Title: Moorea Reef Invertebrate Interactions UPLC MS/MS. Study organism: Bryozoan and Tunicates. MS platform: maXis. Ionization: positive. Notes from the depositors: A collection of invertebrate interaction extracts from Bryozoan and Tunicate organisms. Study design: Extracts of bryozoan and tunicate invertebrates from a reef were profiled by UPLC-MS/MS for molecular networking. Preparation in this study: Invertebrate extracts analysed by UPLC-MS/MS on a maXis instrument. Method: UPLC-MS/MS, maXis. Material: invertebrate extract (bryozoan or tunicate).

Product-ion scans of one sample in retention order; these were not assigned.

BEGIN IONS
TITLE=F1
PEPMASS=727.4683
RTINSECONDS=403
727.4587 100
669.4599 14
655.3435 15
441.9738 16
363.3057 15
329.6650 14
293.1704 17
184.0729 41
168.0732 15
146.9790 14
END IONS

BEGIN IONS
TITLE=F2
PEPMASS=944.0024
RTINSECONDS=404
943.9958 100
828.5934 46
781.2934 51
742.5690 43
669.4770 47
494.3600 44
424.3690 41
311.1818 46
204.0803 40
184.0812 43
END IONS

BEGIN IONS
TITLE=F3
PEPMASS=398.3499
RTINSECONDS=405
382.3130 49
340.3590 100
315.3571 26
299.3189 27
256.2663 27
171.1141 26
157.0986 26
141.0548 31
136.9303 46
101.0226 28
END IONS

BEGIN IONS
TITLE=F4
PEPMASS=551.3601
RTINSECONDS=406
551.3522 100
462.2697 8
461.2575 12
386.9825 8
382.2004 9
342.2417 8
342.1239 9
331.1871 8
321.2105 9
256.2673 12
END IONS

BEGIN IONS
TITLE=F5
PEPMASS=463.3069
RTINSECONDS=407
463.3033 100
435.3378 20
433.1950 24
392.8934 17
312.3295 17
295.3208 43
294.3146 53
256.0016 17
242.9993 19
184.0704 18
END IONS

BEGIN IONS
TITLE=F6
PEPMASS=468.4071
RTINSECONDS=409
468.4021 100
466.3812 16
312.3218 18
304.9576 12
294.3165 46
270.1704 15
249.0202 12
201.0317 12
184.0732 17
161.0293 11
END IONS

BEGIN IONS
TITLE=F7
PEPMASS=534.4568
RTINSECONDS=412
534.4509 100
532.3880 17
473.3039 17
447.2858 21
427.2460 20
274.2711 17
256.2616 79
219.1706 34
184.0672 31
145.1038 14
END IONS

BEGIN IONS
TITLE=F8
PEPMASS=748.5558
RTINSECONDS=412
564.5435 61
563.5356 100
466.9755 25
416.7740 29
372.3531 25
361.2816 32
352.2895 38
184.0716 76
146.9376 32
132.9769 24
END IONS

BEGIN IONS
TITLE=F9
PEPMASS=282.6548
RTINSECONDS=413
274.1492 23
269.9239 25
258.1221 26
250.1264 22
247.1403 25
246.1189 25
243.1077 27
236.1251 37
231.1180 100
136.9325 23
END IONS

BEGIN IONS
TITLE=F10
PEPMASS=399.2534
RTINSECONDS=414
342.1765 69
341.1784 60
340.3535 61
338.3631 47
321.2078 49
279.1842 47
228.2315 100
136.9267 60
124.9958 62
104.1062 62
END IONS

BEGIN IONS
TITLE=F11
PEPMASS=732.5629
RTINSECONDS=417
467.3235 8
427.2829 9
400.2444 8
389.2491 13
388.2517 9
317.1677 8
185.0713 14
184.0726 100
168.0370 9
119.0935 9
END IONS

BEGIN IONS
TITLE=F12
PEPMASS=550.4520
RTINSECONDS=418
550.4473 100
547.4070 11
322.2179 15
321.2044 25
272.2197 11
256.2623 69
245.2306 14
184.0727 35
173.0239 11
104.1076 15
END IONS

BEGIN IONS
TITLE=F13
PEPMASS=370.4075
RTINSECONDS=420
370.4023 100
338.1172 14
310.3115 12
306.9153 17
230.2439 29
198.0894 15
192.0283 14
184.2049 12
184.0673 19
138.1288 13
END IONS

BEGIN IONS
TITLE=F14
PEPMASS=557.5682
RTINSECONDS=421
499.3103 14
450.3033 14
401.9685 12
377.7216 15
355.3866 13
285.2964 18
284.2923 100
283.1224 12
256.2638 31
123.1184 12
END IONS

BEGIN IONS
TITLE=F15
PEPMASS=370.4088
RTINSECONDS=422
337.1711 28
311.2829 32
284.0001 32
230.2469 100
212.2457 36
202.2166 60
184.2023 49
147.0869 31
136.9350 27
103.1221 27
END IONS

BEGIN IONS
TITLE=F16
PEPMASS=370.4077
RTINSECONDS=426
370.4028 100
368.4183 21
330.8896 14
294.2299 16
258.2766 19
246.9179 15
226.2453 15
194.1093 13
174.1829 14
156.1796 14
END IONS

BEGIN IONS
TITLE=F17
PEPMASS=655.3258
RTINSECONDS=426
638.3265 29
637.3146 34
599.3076 29
599.2513 100
543.1877 38
491.2613 28
380.2230 29
375.3211 34
371.2440 28
265.1510 28
END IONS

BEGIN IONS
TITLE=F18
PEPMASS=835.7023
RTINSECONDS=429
832.6016 10
731.5305 7
591.3199 7
467.2197 7
246.1871 10
222.1001 8
219.1194 7
204.0912 8
185.0737 16
184.0716 100
END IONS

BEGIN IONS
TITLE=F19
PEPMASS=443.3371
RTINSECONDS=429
443.3354 100
391.2189 47
326.1958 49
313.1033 49
303.1810 82
277.6938 51
270.1523 47
245.1304 55
244.0634 64
118.0797 49
END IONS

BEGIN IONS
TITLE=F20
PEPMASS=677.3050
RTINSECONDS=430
675.4535 100
674.4780 82
600.4242 93
595.3323 83
402.7713 83
377.2366 83
343.1547 90
305.2560 88
225.1253 82
179.0455 87
END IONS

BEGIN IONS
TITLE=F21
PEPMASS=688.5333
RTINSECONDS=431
435.2796 22
387.2719 20
364.2495 20
315.2332 20
311.2592 19
293.2861 20
262.0804 20
184.0726 100
157.1309 24
105.0683 22
END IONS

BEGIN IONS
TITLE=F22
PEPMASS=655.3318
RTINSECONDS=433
655.3245 100
637.3197 79
602.4135 41
392.8534 40
322.1957 49
320.1853 53
303.1430 45
291.1539 40
240.9044 42
184.0712 41
END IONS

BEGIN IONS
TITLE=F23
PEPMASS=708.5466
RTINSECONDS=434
708.5416 26
573.4171 5
369.1546 5
235.1295 7
186.0723 6
185.0785 12
184.0720 100
183.1119 4
145.0700 5
124.9992 5
END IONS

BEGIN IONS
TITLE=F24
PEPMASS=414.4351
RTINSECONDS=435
414.4297 100
412.1995 16
394.2896 17
382.7598 17
382.2291 17
347.1919 18
326.2054 18
227.1348 16
226.9939 16
184.0717 21
END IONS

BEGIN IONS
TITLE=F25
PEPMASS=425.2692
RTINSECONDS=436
364.6712 48
339.2385 51
306.8638 46
256.2590 100
208.9334 48
181.0847 47
172.1746 50
171.1583 56
151.1431 44
114.0581 49
END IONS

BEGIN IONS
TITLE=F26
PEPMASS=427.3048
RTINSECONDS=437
410.3415 100
368.3823 60
339.2242 52
328.7524 48
256.2631 98
255.2340 58
245.1343 57
243.9896 47
184.0715 92
152.8770 52
END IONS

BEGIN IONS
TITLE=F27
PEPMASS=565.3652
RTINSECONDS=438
565.3577 100
563.6395 9
447.1025 7
413.7506 8
341.1767 13
285.2556 8
282.2570 8
270.2755 14
261.1508 7
93.0693 8
END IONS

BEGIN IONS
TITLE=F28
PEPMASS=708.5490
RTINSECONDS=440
708.5475 22
265.7346 6
226.9552 6
186.0771 9
185.0765 7
184.0715 100
158.1221 7
147.8454 6
124.9987 11
107.0839 6
END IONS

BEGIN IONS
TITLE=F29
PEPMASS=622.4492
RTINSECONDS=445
602.8333 14
519.7943 14
481.4413 14
350.8887 14
260.1955 21
259.1899 100
167.1401 17
149.0060 13
147.0990 14
71.0801 14
END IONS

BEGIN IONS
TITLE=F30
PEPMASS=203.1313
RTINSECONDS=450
185.1268 33
178.9815 35
149.0143 65
143.9679 33
133.9764 34
131.0001 100
124.9793 40
115.0948 35
97.9948 37
97.9692 31
END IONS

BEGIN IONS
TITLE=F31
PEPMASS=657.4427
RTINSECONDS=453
527.3063 32
471.2318 49
415.1705 56
379.2444 23
359.1205 23
350.2468 23
324.1895 41
323.1860 56
267.1224 100
259.1728 31
END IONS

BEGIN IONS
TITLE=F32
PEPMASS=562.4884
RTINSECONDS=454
547.3485 14
505.2598 14
411.2818 15
304.2643 61
285.2943 27
284.2933 100
282.2733 17
267.1176 14
219.1737 20
147.1208 13
END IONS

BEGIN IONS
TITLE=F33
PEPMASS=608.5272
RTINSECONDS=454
606.5057 17
605.4345 9
354.2690 48
353.2654 100
328.3190 15
278.2425 24
220.1778 8
219.1725 8
149.1290 8
147.0798 8
END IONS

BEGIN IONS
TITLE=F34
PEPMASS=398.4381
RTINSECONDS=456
398.4333 100
380.4219 9
343.1986 6
341.1730 5
310.0457 6
294.1995 5
230.2487 15
187.9302 6
184.0689 7
138.1406 6
END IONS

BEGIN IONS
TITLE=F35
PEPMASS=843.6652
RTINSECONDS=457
842.1373 35
784.5927 49
562.7286 41
517.8111 39
513.8214 36
487.3337 57
378.3181 35
336.1391 37
204.0832 54
184.0736 100
END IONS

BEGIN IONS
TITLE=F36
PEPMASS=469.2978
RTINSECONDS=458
469.2923 100
343.2284 67
343.1179 26
338.3388 94
331.2522 31
322.1498 23
185.0377 24
184.0704 29
140.0659 39
55.9744 24
END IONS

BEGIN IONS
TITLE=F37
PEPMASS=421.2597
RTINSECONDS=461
421.2540 36
353.2746 20
268.2273 20
245.7601 21
171.1425 23
171.0674 31
153.0526 100
147.1160 28
125.0572 29
111.0784 21
END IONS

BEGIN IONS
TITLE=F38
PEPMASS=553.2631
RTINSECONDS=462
551.2555 51
419.1836 100
386.2782 45
355.2709 52
350.2056 49
341.1745 58
313.2022 52
269.1761 55
184.0773 63
179.1386 47
END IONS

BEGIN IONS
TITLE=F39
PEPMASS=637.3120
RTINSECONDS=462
582.2443 36
581.2418 100
526.1829 10
525.1822 30
393.0868 18
378.2771 10
353.2645 16
337.0206 10
260.1923 11
259.1885 41
END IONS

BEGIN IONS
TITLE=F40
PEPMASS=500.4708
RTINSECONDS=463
500.4670 77
379.1731 20
307.2468 20
284.2642 31
283.2627 100
283.1295 22
245.2328 34
244.2263 87
153.1252 20
105.0866 23
END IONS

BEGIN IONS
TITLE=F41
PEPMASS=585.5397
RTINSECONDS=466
430.8096 30
312.3176 21
308.7931 17
306.2817 21
305.2716 38
304.2615 100
285.2923 23
284.2928 25
256.2635 60
183.1206 17
END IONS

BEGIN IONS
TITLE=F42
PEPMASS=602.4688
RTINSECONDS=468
521.3237 22
471.2453 22
446.8285 21
323.1869 26
301.2916 24
300.2899 100
289.1625 21
267.1222 42
256.2627 41
187.1484 22
END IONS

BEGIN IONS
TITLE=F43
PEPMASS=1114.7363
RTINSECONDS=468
659.2836 10
580.4155 10
522.4460 6
484.3298 8
482.2987 9
480.4539 6
480.4255 7
479.4242 49
478.4896 6
478.4218 100
END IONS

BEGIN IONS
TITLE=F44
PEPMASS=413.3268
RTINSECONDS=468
413.3206 100
343.1875 18
312.1961 14
228.2333 31
184.0732 58
181.1781 13
162.9448 14
152.9528 14
148.0970 14
125.0015 25
END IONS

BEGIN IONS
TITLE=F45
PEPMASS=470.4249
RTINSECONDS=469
470.4184 100
450.3502 48
411.3513 48
298.3074 42
294.0595 45
279.1675 42
254.1556 42
230.0548 47
184.0709 43
160.9659 38
END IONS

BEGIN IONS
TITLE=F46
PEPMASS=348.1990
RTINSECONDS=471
348.1957 11
337.1624 14
335.1541 43
318.1517 18
317.1422 15
275.1411 12
219.1741 100
203.1435 11
184.0702 15
179.1412 18
END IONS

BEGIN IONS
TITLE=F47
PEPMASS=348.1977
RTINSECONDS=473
348.1964 15
335.1854 16
335.1504 55
317.1461 15
259.1660 10
220.1759 33
219.1736 100
208.0889 10
203.1443 18
179.1407 13
END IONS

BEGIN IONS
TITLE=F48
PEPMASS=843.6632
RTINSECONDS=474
785.5729 52
784.5863 53
749.7297 32
556.8603 31
438.2935 33
435.2964 31
383.0954 32
279.0981 31
204.0831 45
184.0725 100
END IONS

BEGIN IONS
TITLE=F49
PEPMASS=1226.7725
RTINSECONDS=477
733.5660 5
693.3188 5
590.8369 5
590.3575 6
588.2532 5
561.4417 7
560.4437 17
559.4370 65
558.5647 5
558.4369 100
END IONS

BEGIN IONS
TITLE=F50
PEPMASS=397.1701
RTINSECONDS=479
379.2780 71
374.1527 73
373.1672 87
343.2034 100
335.2185 86
280.0792 68
210.1157 91
184.0740 71
147.1177 81
136.1563 74
END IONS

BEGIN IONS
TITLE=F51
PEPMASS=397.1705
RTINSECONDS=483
365.1410 100
356.0777 28
339.2063 29
222.0205 32
210.1142 36
200.8483 31
190.1564 28
184.0728 38
147.1158 97
123.0436 30
END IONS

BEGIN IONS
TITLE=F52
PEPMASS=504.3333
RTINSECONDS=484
444.3102 58
436.2350 39
392.1948 62
390.2528 40
363.7946 39
332.1801 100
330.1670 60
301.2059 46
294.2614 40
254.1397 47
END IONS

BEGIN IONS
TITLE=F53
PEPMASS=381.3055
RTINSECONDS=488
359.2634 42
331.2163 95
313.2049 100
296.2007 54
295.2257 42
295.1959 98
268.1621 52
261.1698 41
239.1912 45
121.0992 46
END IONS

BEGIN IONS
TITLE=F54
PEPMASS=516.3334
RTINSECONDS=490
516.3277 100
514.5045 37
514.3727 28
404.2056 32
345.1940 31
344.1761 46
266.1382 30
257.2474 27
248.1271 72
203.1253 31
END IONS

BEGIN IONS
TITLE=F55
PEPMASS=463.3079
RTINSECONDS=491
461.3970 80
443.1662 96
351.1814 100
334.1660 79
333.1633 87
268.0260 76
253.7760 74
219.1879 70
153.0517 93
95.0851 73
END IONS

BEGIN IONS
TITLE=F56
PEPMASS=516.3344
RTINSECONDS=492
516.3281 100
457.3056 30
456.3048 58
404.2047 30
285.2969 15
266.1393 34
257.2508 20
248.1262 56
235.1303 14
202.1243 25
END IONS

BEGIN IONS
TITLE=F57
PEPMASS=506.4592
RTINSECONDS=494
506.4563 37
449.2461 14
404.7862 14
340.2396 13
284.3044 13
263.1541 13
228.2313 100
212.0993 12
201.2078 16
200.2009 18
END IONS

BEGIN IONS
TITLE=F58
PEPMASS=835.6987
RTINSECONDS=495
835.6901 9
506.4410 4
479.2739 10
475.3051 4
450.4731 4
216.1884 4
204.0848 5
185.0770 13
184.0730 100
143.8893 4
END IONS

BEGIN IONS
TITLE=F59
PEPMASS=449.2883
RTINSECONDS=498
399.1913 64
381.2967 100
377.2630 71
376.3441 83
283.1434 68
267.1604 72
197.9864 72
173.1417 64
149.0137 71
126.0893 74
END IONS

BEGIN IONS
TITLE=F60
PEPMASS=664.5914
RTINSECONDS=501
662.4768 5
661.4879 6
383.3050 7
382.3580 5
382.2994 30
381.2971 100
307.2750 5
306.2749 22
305.2407 5
169.0441 4
END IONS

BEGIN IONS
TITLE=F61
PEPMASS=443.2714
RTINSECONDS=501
377.2599 21
360.2549 16
359.2456 70
342.2334 29
341.2342 100
324.2392 31
323.2249 29
318.1920 16
225.1671 18
117.0642 16
END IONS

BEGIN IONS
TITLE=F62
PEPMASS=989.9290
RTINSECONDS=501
681.4021 16
634.4133 15
609.4058 15
507.4624 40
506.4561 100
506.3967 15
433.2570 15
391.2827 14
381.2926 38
226.9524 14
END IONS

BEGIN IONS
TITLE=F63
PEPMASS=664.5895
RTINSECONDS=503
662.5792 16
662.4821 13
661.4896 28
661.4202 14
381.2997 100
306.7144 12
306.2791 15
305.1767 13
233.1611 14
154.0968 13
END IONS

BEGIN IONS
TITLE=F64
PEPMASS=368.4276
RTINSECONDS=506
368.4232 100
285.0710 12
274.2153 10
215.0962 9
212.9749 11
201.0232 13
159.1230 12
157.1136 14
157.0936 11
96.0964 10
END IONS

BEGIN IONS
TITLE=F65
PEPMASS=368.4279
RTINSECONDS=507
368.4240 100
365.9408 8
299.1776 9
238.2787 9
209.1893 11
184.0749 11
171.1140 10
157.0955 8
155.1229 8
125.0017 11
END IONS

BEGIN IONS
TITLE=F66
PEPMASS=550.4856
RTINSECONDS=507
550.4802 100
507.2384 17
440.2276 17
432.8183 17
367.1937 20
281.1420 16
276.2478 19
265.1192 25
249.0294 22
225.0760 21
END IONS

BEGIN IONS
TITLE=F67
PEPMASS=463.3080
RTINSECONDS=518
463.3044 100
461.3883 25
419.1697 23
383.3177 26
357.3666 23
352.1743 25
339.2206 25
225.0510 30
191.1150 31
97.0288 23
END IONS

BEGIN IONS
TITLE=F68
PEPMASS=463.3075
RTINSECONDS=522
393.1972 37
372.7756 30
351.1796 100
349.3021 31
295.1149 35
274.8876 37
223.1452 32
179.1335 40
175.8768 32
120.9873 32
END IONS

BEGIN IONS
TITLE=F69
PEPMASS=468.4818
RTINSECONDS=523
468.4788 32
283.2617 74
230.2472 35
226.9105 24
222.9581 22
213.2396 34
212.2359 100
202.2167 27
184.2047 32
45.9000 22
END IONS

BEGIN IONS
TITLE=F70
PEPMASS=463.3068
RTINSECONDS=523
463.3005 100
461.4137 35
353.1902 27
351.2379 33
343.1809 32
337.1648 35
293.1880 27
275.1945 27
176.0563 28
112.1187 33
END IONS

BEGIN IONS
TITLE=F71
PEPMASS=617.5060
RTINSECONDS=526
493.4829 40
492.4786 100
474.4682 60
466.3188 19
337.0992 19
291.7592 16
284.3034 17
264.2649 65
252.2268 32
127.9476 17
END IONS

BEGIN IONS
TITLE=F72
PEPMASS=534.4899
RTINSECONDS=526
534.4836 50
532.8576 18
532.3583 26
446.2625 6
329.2444 9
257.2675 17
256.2623 100
228.2329 17
174.1299 6
156.1206 6
END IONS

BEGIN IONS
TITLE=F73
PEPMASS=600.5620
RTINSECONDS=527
600.5581 100
598.8933 14
538.5113 11
301.2907 11
300.2879 24
286.1268 10
275.1925 9
273.1598 15
216.1537 9
169.0987 9
END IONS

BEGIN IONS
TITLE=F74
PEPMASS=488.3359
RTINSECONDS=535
488.3335 100
485.3727 17
341.1900 16
309.9164 19
304.2700 16
296.2981 17
250.1606 15
226.9572 22
165.0519 17
144.0754 15
END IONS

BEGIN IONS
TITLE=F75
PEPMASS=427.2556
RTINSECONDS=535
262.0772 32
256.1543 31
231.9869 34
230.9762 45
229.0029 53
197.0101 62
194.9942 100
178.9964 35
158.9631 52
122.0616 30
END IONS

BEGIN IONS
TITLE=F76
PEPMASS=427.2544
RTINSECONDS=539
265.0707 58
247.0653 72
230.0008 90
229.0005 67
213.0057 100
198.9949 66
196.9771 54
194.9970 86
180.9810 77
164.9834 83
END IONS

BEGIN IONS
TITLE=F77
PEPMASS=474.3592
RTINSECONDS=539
474.3571 100
365.1932 69
362.2341 83
353.7918 25
195.1003 25
193.0443 29
184.0720 27
183.1217 25
178.2214 26
171.0641 25
END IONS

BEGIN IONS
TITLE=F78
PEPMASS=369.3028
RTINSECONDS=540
315.1484 25
293.1329 25
269.0228 26
200.0570 25
145.0463 28
127.0381 100
119.0827 30
100.0513 26
99.0421 66
98.9798 27
END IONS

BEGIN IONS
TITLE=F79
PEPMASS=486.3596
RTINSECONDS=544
486.3553 100
375.2759 6
375.2320 16
374.2306 37
360.3202 7
287.3086 7
262.1074 14
226.9465 6
176.1143 7
162.9989 6
END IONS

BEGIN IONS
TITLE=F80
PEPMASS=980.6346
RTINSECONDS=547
844.7491 56
725.5148 40
652.6282 43
645.2853 74
643.3904 49
643.2919 100
564.7314 41
465.2114 40
423.2968 43
362.9265 54
END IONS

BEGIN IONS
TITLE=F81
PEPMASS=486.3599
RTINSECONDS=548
486.3542 100
398.8061 3
375.2316 13
374.2286 74
347.1868 3
335.0246 3
323.2616 3
311.2980 3
262.1040 13
98.9860 3
END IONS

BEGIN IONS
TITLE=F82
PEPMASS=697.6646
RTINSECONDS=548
621.3914 4
516.4753 4
364.2609 4
363.3322 5
361.3254 23
360.3220 100
339.2876 10
261.2379 4
226.9496 6
184.0715 7
END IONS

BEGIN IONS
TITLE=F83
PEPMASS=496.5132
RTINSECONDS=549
311.9857 14
311.2937 74
283.2615 38
268.2981 17
258.2774 47
241.2666 13
240.2670 59
230.2460 77
212.2380 100
158.9646 33
END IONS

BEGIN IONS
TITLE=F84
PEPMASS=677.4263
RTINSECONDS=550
674.6044 57
633.3512 54
617.3858 68
433.3643 68
420.3110 55
364.2000 48
313.2701 100
184.0722 83
173.1283 63
133.1007 53
END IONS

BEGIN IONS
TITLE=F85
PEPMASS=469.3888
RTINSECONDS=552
469.3832 100
413.3219 10
360.8451 7
350.0943 12
329.8745 7
283.2537 7
247.7693 9
235.1696 8
193.1964 10
128.9551 7
END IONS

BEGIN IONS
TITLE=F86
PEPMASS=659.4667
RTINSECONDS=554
603.3780 89
600.4401 86
578.4590 100
552.1628 70
517.4159 62
511.3368 64
394.2984 71
380.2434 77
378.2950 65
331.2054 70
END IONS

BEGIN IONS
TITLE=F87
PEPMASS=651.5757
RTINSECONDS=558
651.5734 31
649.4151 47
648.5537 23
648.4067 40
589.3867 31
369.3087 41
355.2863 34
351.2989 100
292.2334 25
115.0854 56
END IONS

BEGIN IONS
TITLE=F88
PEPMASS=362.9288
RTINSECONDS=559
361.3593 19
361.2681 15
300.8897 21
275.1611 16
237.1133 18
226.9487 52
198.1373 15
193.0774 18
158.9622 100
131.0823 16
END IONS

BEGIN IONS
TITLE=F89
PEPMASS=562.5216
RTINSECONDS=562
562.5157 48
560.4459 11
285.2936 15
284.2953 40
258.2809 17
257.2626 27
256.2635 100
256.1101 11
226.9537 25
158.9640 17
END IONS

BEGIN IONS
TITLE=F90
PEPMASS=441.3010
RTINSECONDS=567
439.3602 28
409.2399 26
366.2378 34
335.2827 35
327.1960 35
316.1699 61
315.1539 100
260.2164 29
239.2007 25
171.0041 63
END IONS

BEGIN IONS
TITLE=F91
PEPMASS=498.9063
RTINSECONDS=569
497.3074 53
469.3169 50
364.2309 54
312.3092 65
300.9107 42
298.9178 43
226.9533 64
170.0516 42
158.9623 100
153.0909 47
END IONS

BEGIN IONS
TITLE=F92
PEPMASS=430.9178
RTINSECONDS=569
429.2754 31
385.2318 34
312.3022 34
311.2932 41
301.1385 34
300.3727 44
226.9495 35
205.0760 41
158.9667 100
90.9744 31
END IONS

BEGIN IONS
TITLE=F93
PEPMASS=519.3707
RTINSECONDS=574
519.3651 100
499.3722 6
485.6931 5
408.2474 9
407.2869 7
407.2404 44
295.1424 5
295.1081 6
249.1144 8
139.1127 7
END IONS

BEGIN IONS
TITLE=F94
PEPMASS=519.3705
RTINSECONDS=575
519.3641 100
463.3019 3
408.2430 8
407.2413 29
351.1722 3
349.1945 2
296.1122 3
295.1149 3
189.1623 2
117.0557 2
END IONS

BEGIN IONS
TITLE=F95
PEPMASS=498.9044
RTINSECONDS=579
497.2711 19
226.9539 85
226.8032 18
182.0514 33
181.0519 95
158.9639 100
153.0551 23
109.0646 18
107.0493 17
90.9784 21
END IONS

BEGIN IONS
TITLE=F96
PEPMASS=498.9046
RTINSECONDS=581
496.8329 21
322.8725 19
279.1256 17
277.8709 17
226.9514 65
224.9262 18
181.0489 35
158.9634 100
140.1613 19
123.0396 17
END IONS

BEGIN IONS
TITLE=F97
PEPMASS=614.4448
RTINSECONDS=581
614.4391 100
612.5616 3
503.3140 4
502.3081 13
443.2042 2
391.1926 2
390.1855 3
239.0931 2
137.1352 2
109.1148 2
END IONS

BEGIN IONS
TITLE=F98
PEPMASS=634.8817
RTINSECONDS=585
632.5911 9
631.4858 9
570.4517 10
567.9965 9
336.2775 9
228.9523 8
226.9504 100
172.0858 10
158.9636 37
125.1173 11
END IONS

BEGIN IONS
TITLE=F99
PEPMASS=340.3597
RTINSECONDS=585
340.3553 100
303.2992 6
228.2245 6
214.2246 10
146.9400 6
135.1190 7
116.1063 6
114.0899 7
102.0907 12
88.0670 8
END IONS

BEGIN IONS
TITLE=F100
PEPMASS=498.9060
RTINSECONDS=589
373.3205 30
361.2036 42
284.3020 36
283.2600 33
253.1420 30
226.9521 100
212.2431 32
208.7837 33
158.9637 67
123.1273 45
END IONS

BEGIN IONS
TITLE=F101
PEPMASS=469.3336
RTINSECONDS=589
396.1760 72
333.1405 79
329.1737 100
254.0700 68
205.0785 63
189.0169 68
132.9883 63
130.0028 69
128.1454 73
124.0494 84
END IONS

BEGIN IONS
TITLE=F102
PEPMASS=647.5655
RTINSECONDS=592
647.5605 100
645.5997 57
645.5074 26
644.6006 41
360.1915 23
342.3077 28
293.2009 25
226.9533 25
178.0940 25
112.1143 23
END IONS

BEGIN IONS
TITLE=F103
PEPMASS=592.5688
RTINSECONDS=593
592.5647 100
590.5438 20
337.3294 18
336.3256 64
284.3152 15
284.2890 31
283.2616 73
247.2125 15
232.2083 16
116.0658 15
END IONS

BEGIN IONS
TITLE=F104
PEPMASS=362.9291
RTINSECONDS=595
361.2272 18
361.1679 20
361.1255 18
332.1804 18
275.1685 20
257.2224 24
212.0590 18
172.8280 20
158.9627 100
151.0970 18
END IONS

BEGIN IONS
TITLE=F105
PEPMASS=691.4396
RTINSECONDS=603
691.4357 34
689.4733 26
689.4207 21
688.5547 24
688.4711 47
633.4119 30
632.4229 25
631.4149 100
246.0881 19
226.9481 38
END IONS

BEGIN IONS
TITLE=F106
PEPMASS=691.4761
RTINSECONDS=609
691.4813 100
689.4947 33
589.4037 49
541.7520 25
352.8971 29
322.2568 23
226.9511 27
203.1407 27
184.0717 59
147.1136 22
END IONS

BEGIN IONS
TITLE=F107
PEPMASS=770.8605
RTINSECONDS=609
768.5846 58
703.4446 33
563.5325 39
430.9141 55
405.3029 29
362.9276 61
294.9418 25
257.2212 34
226.9520 94
184.0742 100
END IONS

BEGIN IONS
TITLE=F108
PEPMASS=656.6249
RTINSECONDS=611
653.5570 100
538.4746 58
477.3181 81
405.6743 56
378.1669 64
340.2720 58
328.3191 75
319.0656 58
311.2798 54
305.1795 62
END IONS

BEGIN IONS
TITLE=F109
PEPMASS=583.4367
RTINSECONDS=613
583.4298 100
525.4559 42
376.4632 43
341.2965 41
315.3179 51
311.2939 64
284.2580 49
243.9505 64
242.9265 45
212.2323 45
END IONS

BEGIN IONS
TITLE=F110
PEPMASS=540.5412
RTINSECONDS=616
500.3955 30
311.2932 100
284.2970 40
256.2607 92
226.9631 35
215.1052 31
189.1624 31
144.1760 29
135.0017 35
95.0854 33
END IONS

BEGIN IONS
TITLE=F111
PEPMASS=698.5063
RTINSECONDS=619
695.6354 24
681.4576 29
431.0082 24
362.9253 64
333.2452 32
226.9513 77
216.9306 23
184.0735 32
158.9588 23
119.0849 100
END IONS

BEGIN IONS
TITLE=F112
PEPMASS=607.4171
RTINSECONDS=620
607.4125 100
605.4756 20
605.3633 20
515.3452 26
398.2256 20
309.1989 19
283.2658 24
178.8060 19
124.0894 20
109.1022 24
END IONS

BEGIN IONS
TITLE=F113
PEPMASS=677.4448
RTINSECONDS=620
677.4366 100
675.4924 36
674.4532 45
610.4456 28
609.4406 28
446.1901 29
264.1226 26
243.0860 28
216.8351 28
109.1022 33
END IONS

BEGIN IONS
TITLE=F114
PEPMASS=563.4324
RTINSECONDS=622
563.4252 100
561.3940 26
547.3681 12
451.3111 26
312.3308 18
311.2924 24
284.2950 25
276.2840 19
226.9517 91
158.9637 25
END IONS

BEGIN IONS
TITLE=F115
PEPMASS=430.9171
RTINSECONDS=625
429.3322 10
429.2794 9
428.9828 9
228.9584 9
226.9532 16
158.9638 100
147.8625 12
123.1187 9
112.1122 11
90.9876 11
END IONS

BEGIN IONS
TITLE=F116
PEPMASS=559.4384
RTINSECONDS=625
559.4379 100
557.5369 21
557.4921 82
534.0994 23
450.2870 24
449.2813 62
337.1554 21
226.9529 21
193.0815 20
113.0598 22
END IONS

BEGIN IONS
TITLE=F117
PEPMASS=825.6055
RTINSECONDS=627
805.5481 49
804.5518 57
767.4915 47
757.5358 53
643.5234 44
478.3218 38
226.9529 61
184.0737 100
149.1009 40
144.0372 36
END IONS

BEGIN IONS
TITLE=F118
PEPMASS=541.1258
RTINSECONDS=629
541.1201 100
311.2906 54
306.3240 32
284.3014 35
270.9774 33
257.2642 91
256.2648 56
201.1699 37
199.0849 30
55.0040 34
END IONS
